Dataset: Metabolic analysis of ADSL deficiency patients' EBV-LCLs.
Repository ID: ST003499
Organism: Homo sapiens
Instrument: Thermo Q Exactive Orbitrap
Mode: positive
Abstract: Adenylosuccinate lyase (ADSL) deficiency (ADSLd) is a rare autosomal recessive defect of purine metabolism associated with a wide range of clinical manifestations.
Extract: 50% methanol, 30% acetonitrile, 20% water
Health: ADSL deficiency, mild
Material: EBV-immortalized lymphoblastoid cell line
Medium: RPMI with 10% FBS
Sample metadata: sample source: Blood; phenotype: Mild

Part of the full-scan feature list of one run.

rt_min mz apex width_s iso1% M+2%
6.38 192.074 2.5e5 19 - -
6.38 446.065 1.9e5 16 - -
6.42 160.097 6.6e5 34 - -
6.42 498.281 3.3e5 25 - -
6.42 105.042 3.0e5 120 - -
6.42 152.071 1.8e5 10 - -
6.42 118.071 8.6e4 8 - -
6.44 216.084 7.7e5 33 - -
6.44 444.068 6.2e5 24 15 -
6.44 101.107 1.7e5 19 - -
6.44 277.949 9.0e4 9 - -
6.48 193.095 3.1e5 10 - -
6.48 171.117 9.7e4 10 - -
6.51 354.202 7.4e5 28 - -
6.51 139.018 3.0e5 10 - -
6.51 86.096 2.8e5 6 - -
6.51 333.056 2.5e5 23 - -
6.51 102.128 2.3e5 10 - -
6.51 332.999 8.3e4 9 - -
6.51 297.079 7.9e4 14 - -
6.53 82.053 5.7e5 439 - -
6.53 98.060 2.5e5 13 - -
6.53 98.984 2.3e5 13 - -
6.53 115.768 2.0e5 10 - -
6.53 95.024 1.9e5 21 - -
6.55 442.071 6.1e5 21 - -
6.55 253.116 4.9e5 15 - -
6.55 311.074 1.1e5 15 - -
6.57 198.089 1.9e5 18 - -
6.59 309.148 7.8e5 21 - -
6.61 158.100 6.5e5 23 - -
6.61 156.102 6.5e5 24 - -
6.61 116.087 5.9e5 10 - -
6.61 355.206 1.9e5 19 - -
6.63 118.071 1.2e5 14 - -
6.63 201.061 8.6e4 14 - -
6.65 86.096 8.4e5 5 - -
6.65 116.106 6.9e5 13 - -
6.65 273.167 4.4e5 8 - -
6.65 215.125 3.9e5 10 - -
6.65 80.948 3.5e5 34 - -
6.65 213.094 2.3e5 34 - -
6.65 536.165 2.3e5 58 - -
6.65 229.141 2.2e5 14 - -
6.65 89.071 2.0e5 10 - -
6.65 119.078 1.7e5 16 - -
6.65 255.967 1.4e5 16 - -
6.65 157.094 1.0e5 12 - -
6.65 168.069 8.1e4 18 - -
6.67 207.159 2.5e5 61 - -
6.67 253.970 1.9e5 11 - -
6.67 428.239 1.6e5 9 - -
6.69 214.099 2.8e5 40 - -
6.69 148.087 2.6e5 10 - -
6.69 407.099 8.2e4 8 - -
6.72 116.080 4.8e5 8 - -
6.72 217.993 1.7e5 10 - -
6.72 120.102 1.6e5 21 - -
6.72 212.064 1.5e5 14 - -
6.72 306.181 1.2e5 15 - -
6.74 275.952 1.7e5 13 - -
6.76 290.161 1.7e5 9 - -
6.76 349.994 1.7e5 14 - -
6.76 116.097 1.0e5 5 - -
6.78 145.097 1.6e5 9 - -
6.78 405.199 1.2e5 10 - -
6.80 170.081 1.1e5 15 - -
6.80 140.071 1.0e5 10 - -
6.80 171.076 9.1e4 18 - -
6.82 215.094 1.5e5 28 - -
6.84 212.127 1.5e5 14 - -
6.84 212.081 9.7e4 6 - -
6.84 189.109 9.6e4 21 - -
6.84 116.107 9.3e4 9 - -
6.84 156.984 8.9e4 24 - -
6.84 142.948 8.4e4 8 - -
6.86 210.097 6.0e5 21 - -
6.86 442.060 1.9e5 16 - -
6.86 284.099 1.8e5 15 - -
6.88 446.054 5.5e5 19 14 68
6.88 722.016 1.7e5 24 - -
6.88 395.047 1.2e5 14 - -
6.88 152.057 1.0e5 19 - -
6.88 723.051 9.0e4 15 - -
6.90 338.050 6.4e5 18 - -
6.90 499.057 6.2e5 18 - -
6.90 716.061 3.0e5 18 - -
6.90 607.061 2.4e5 11 11 52
6.90 342.044 2.4e5 19 - -
6.90 495.063 2.3e5 14 - -
6.90 605.063 2.2e5 15 - -
6.90 285.047 2.1e5 18 - -
6.90 660.063 1.9e5 19 - -
6.90 554.057 1.8e5 16 44 59
6.90 662.060 1.4e5 14 - -
6.90 389.056 9.5e4 11 - -
6.90 345.003 8.0e4 16 - -
6.90 215.103 7.9e4 15 - -
6.92 126.137 8.5e5 8 - -
6.92 340.047 5.3e5 19 - -
